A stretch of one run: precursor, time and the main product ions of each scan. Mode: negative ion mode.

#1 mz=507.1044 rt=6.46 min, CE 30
> 70 %: 461.0990 | 10–30 %: 462.1005 | ≤ 10 %: 329.0033

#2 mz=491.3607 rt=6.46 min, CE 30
> 70 %: 433.2644 | 10–30 %: 434.2665

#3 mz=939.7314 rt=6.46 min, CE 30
> 70 %: 934.7104; 830.0259; 761.4003; 109.9643

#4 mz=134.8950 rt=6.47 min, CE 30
> 70 %: 134.8951 | ≤ 10 %: 134.9396; 134.9222; 134.9166; 134.8686

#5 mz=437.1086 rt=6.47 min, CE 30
> 70 %: 422.1783 | 30–70 %: 269.0355; 152.9978 | 10–30 %: 388.2812; 378.0106; 247.8679

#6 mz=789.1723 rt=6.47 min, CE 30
> 70 %: 281.2500; 116.9292 | 30–70 %: 725.2490; 583.1213; 283.2653; 255.2335 | 10–30 %: 431.2000; 284.2684; 280.2363; 96.9179

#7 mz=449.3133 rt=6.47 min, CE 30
> 70 %: 271.0337 | 30–70 %: 393.1919; 269.0358; 72.0633

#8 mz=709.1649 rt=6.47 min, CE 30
> 70 %: 443.0887; 424.3549 | 30–70 %: 663.5061; 583.3002; 541.2536; 523.1176; 483.1009; 463.0952; 423.0816; 406.3452; 403.0755; 388.9687; 383.0701 | 10–30 %: 503.1202; 390.9668; 389.9691; 363.0631; 274.8815

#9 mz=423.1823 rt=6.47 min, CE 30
> 70 %: 423.1850 | 10–30 %: 408.1956; 312.1389; 287.0938; 273.0769; 272.0696 | ≤ 10 %: 284.1430; 152.9962; 64.9064

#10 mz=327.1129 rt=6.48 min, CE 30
> 70 %: 142.6422; 134.8822; 130.3231

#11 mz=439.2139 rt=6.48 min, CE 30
> 70 %: 439.2165 | 10–30 %: 424.1942; 249.0411 | ≤ 10 %: 425.1986; 421.2140; 411.2185; 395.2252; 380.2005; 323.0941; 148.9391

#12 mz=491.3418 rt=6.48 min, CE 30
> 70 %: 433.2646 | 10–30 %: 434.2663

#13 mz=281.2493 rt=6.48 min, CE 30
> 70 %: 281.2491 | ≤ 10 %: 57.4835

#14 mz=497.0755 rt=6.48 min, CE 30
> 70 %: 461.0991 | 10–30 %: 462.1003; 274.8822 | ≤ 10 %: 346.9233; 100.9343

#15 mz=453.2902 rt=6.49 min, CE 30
> 70 %: 453.2902 | ≤ 10 %: 229.1263; 180.1235; 124.9462; 96.9607

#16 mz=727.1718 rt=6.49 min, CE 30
> 70 %: 279.2332 | 30–70 %: 681.6271; 680.6238; 521.1129; 311.2971; 281.2514; 152.9965 | 10–30 %: 712.2956; 461.0980; 441.0958; 288.2923; 265.7568; 119.0102

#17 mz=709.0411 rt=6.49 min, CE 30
> 70 %: 463.0983; 424.3583 | 30–70 %: 663.5100; 583.3035; 541.2531; 523.1141; 443.0873; 423.0839; 406.3409; 403.0763; 388.9689 | 10–30 %: 543.1218; 389.9659; 383.0726; 369.1231; 363.0655; 274.8816; 191.8582

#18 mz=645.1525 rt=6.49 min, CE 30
> 70 %: 627.5208 | 30–70 %: 513.1671; 512.1712; 479.1086; 419.0899; 399.0821 | 10–30 %: 511.1715; 471.3542; 459.1053; 439.0956; 409.2007; 408.1962; 379.0755; 359.0693; 339.0636; 319.0579; 255.2341; 152.9967

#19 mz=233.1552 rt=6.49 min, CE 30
> 70 %: 233.1554 | ≤ 10 %: 151.1677

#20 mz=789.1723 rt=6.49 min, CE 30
> 70 %: 281.2494; 255.2336; 116.9289 | 30–70 %: 283.2657; 152.9966 | 10–30 %: 503.0951; 457.0662; 431.1945; 417.0526; 397.0486; 381.2091; 284.2684; 282.2537; 279.2349; 277.2174; 267.2336; 196.8962; 134.8956

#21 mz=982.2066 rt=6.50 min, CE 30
> 70 %: 948.6780; 478.9742; 402.3200; 357.2236; 273.3354; 255.2350; 224.8278; 136.8204

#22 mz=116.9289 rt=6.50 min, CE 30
> 70 %: 116.9290 | ≤ 10 %: 99.9261

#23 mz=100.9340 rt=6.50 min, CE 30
> 70 %: 100.9340 | ≤ 10 %: 90.8597; 73.0298; 64.0674

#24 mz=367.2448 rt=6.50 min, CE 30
> 70 %: 308.7998; 295.2976; 95.0890; 74.9437; 70.0399

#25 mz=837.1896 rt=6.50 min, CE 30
> 70 %: 571.1159; 551.1080; 531.1019; 511.0952; 491.0904 | 30–70 %: 651.1418; 631.1356; 611.1296; 591.1221; 471.0821; 451.0793 | 10–30 %: 786.6671; 552.1060; 431.0689; 411.0645; 283.2640; 269.2478; 116.9287

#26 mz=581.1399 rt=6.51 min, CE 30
> 70 %: 286.1373; 252.6437; 116.9293

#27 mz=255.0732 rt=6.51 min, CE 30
> 70 %: 192.0747; 113.1054; 55.0409

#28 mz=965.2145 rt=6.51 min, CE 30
> 70 %: 659.1286; 639.1208; 619.1146; 599.1087; 579.1024 | 30–70 %: 739.1526; 719.1470; 699.1426; 679.1336; 559.0955; 539.0889; 519.0813; 499.0757 | 10–30 %: 759.1569; 660.1314; 600.1119; 479.0693; 459.0623

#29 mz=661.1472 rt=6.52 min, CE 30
> 70 %: 511.1710 | 10–30 %: 512.1683; 406.1755; 255.2339; 241.2187; 100.9497

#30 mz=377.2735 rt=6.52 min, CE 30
> 70 %: 291.2366; 183.3491; 137.0045; 75.9173; 54.3861

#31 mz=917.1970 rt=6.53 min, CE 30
> 70 %: 116.9293 | 30–70 %: 692.1365; 632.1234; 631.1154; 612.1166; 611.1091; 591.1030; 445.0483 | 10–30 %: 571.1002; 485.0612; 448.0500; 229.9723; 103.0405

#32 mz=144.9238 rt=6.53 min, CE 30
> 70 %: 100.9340 | ≤ 10 %: 67.9624; 59.5853; 50.7266; 45.2666

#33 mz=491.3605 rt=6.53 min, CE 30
> 70 %: 433.2643 | 10–30 %: 434.2654

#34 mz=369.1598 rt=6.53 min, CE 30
> 70 %: 323.3342; 323.1541; 168.9897 | 30–70 %: 112.0418; 89.9640; 76.9292

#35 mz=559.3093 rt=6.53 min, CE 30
> 70 %: 391.2364 | 10–30 %: 122.1001; 87.9278; 86.0192

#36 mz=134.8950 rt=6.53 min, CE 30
> 70 %: 134.8951 | ≤ 10 %: 134.9397; 134.9220; 134.9166; 134.8686

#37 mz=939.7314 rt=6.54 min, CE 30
> 70 %: 489.3943; 210.8199; 118.8427; 116.9292 | 30–70 %: 411.4112

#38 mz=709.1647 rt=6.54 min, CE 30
> 70 %: 523.1168; 463.0952; 443.0883 | 30–70 %: 583.3024; 541.2527; 483.1046; 424.3549; 423.0822; 403.0738; 388.9677; 383.0683; 274.8818 | 10–30 %: 663.5024; 651.3440; 543.1230; 390.9664; 389.9694; 363.0630

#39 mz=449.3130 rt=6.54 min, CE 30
> 70 %: 393.1969; 271.0333 | 30–70 %: 139.0505; 139.0369; 109.8595; 74.0585; 66.9098; 52.9639

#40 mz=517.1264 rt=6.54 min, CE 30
> 70 %: 385.1245; 384.1252 | 30–70 %: 470.2155; 162.0705; 79.0663 | 10–30 %: 384.1953

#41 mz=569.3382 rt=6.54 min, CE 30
> 70 %: 391.2349 | 10–30 %: 392.2373 | ≤ 10 %: 523.3320

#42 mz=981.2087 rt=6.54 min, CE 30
> 70 %: 675.1256; 656.1251; 655.1174; 636.1087; 635.1130; 616.1090; 615.1143; 531.0627 | 30–70 %: 736.1461; 696.1236; 695.1368; 676.1357; 509.0583; 456.2701; 280.0073; 255.2348; 131.1351; 117.1038

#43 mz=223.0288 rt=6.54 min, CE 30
> 70 %: 223.0288 | ≤ 10 %: 177.9243; 125.0810; 49.9658

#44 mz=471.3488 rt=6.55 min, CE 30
> 70 %: 471.3459 | 30–70 %: 453.1622 | 10–30 %: 454.1653; 303.0883 | ≤ 10 %: 457.2537; 453.0847; 304.0910; 275.0917; 124.8744; 105.9460; 86.9796; 61.9885

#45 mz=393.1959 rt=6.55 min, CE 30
> 70 %: 393.1964 | ≤ 10 %: 375.1878

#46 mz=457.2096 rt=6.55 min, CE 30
> 70 %: 393.1925 | 10–30 %: 442.2016; 411.2463; 410.2438; 392.2368 | ≤ 10 %: 394.1999; 287.0944; 272.0705

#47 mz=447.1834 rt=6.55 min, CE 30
> 70 %: 393.1965 | 30–70 %: 269.0347 | 10–30 %: 394.1981

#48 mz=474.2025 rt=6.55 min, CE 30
> 70 %: 61.9885 | ≤ 10 %: 456.1638

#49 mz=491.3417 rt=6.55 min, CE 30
> 70 %: 433.2645 | 10–30 %: 434.2666 | ≤ 10 %: 287.0568

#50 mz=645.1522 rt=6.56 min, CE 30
> 70 %: 627.5226 | 30–70 %: 587.1490; 513.1625; 512.1709; 419.0911; 399.0819; 199.1705 | 10–30 %: 511.1710; 479.1078; 459.1052; 439.0959; 409.2062; 408.1964; 379.0750; 359.0720; 339.0624; 255.2339 | ≤ 10 %: 152.9965

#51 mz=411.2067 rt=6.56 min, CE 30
> 70 %: 393.1953 | 10–30 %: 394.1980 | ≤ 10 %: 392.2379; 235.0846

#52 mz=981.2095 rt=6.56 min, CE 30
> 70 %: 676.1240; 675.1265; 656.1154; 636.1160; 635.1119; 615.1066 | 30–70 %: 756.1459; 735.1469; 716.1364; 715.1349; 696.1367; 695.1349; 655.1150; 616.1141; 596.0932; 595.1008; 255.2343; 116.9294

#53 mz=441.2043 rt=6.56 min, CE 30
> 70 %: 441.2050 | ≤ 10 %: 425.1900; 384.1343

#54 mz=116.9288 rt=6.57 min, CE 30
> 70 %: 116.9289 | ≤ 10 %: 99.9260

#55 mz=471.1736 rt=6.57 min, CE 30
> 70 %: 453.1635 | 10–30 %: 454.1648

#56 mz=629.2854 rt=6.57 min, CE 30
> 70 %: 611.2759; 453.1634 | 30–70 %: 461.0990 | 10–30 %: 612.2756; 583.3006; 454.1643 | ≤ 10 %: 584.3036; 462.0971

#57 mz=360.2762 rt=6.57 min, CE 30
> 70 %: 242.1906; 193.7761; 190.2003; 77.3012

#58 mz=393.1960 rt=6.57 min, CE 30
> 70 %: 393.1965 | ≤ 10 %: 376.1893; 375.1860; 335.1200

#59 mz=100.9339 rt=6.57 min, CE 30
> 70 %: 100.9340 | ≤ 10 %: 73.0297; 59.0138; 57.0349

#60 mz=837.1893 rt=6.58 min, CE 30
> 70 %: 551.1094; 531.1031; 511.0955; 491.0883 | 30–70 %: 631.1373; 611.1293; 591.1251; 571.1163; 471.0830; 451.0743; 431.0667 | 10–30 %: 819.2959; 786.6565; 705.1934; 651.1396; 411.0627; 283.2639; 116.9291

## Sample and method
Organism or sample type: Chryseobacterium timonianum
Mass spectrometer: Thermo Orbitrap Exploris 120
Sample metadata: group: psychrophile; treatment: psychrophilic isolate inoculated, 6.5 C for 10 days; strain: isolate C5; method: negative ion mode; material: sterilized milk culture; chromatography: Reversed phase; ACQUITY UPLC HSS T3 (150 x 2.1mm,1.8um)
Title: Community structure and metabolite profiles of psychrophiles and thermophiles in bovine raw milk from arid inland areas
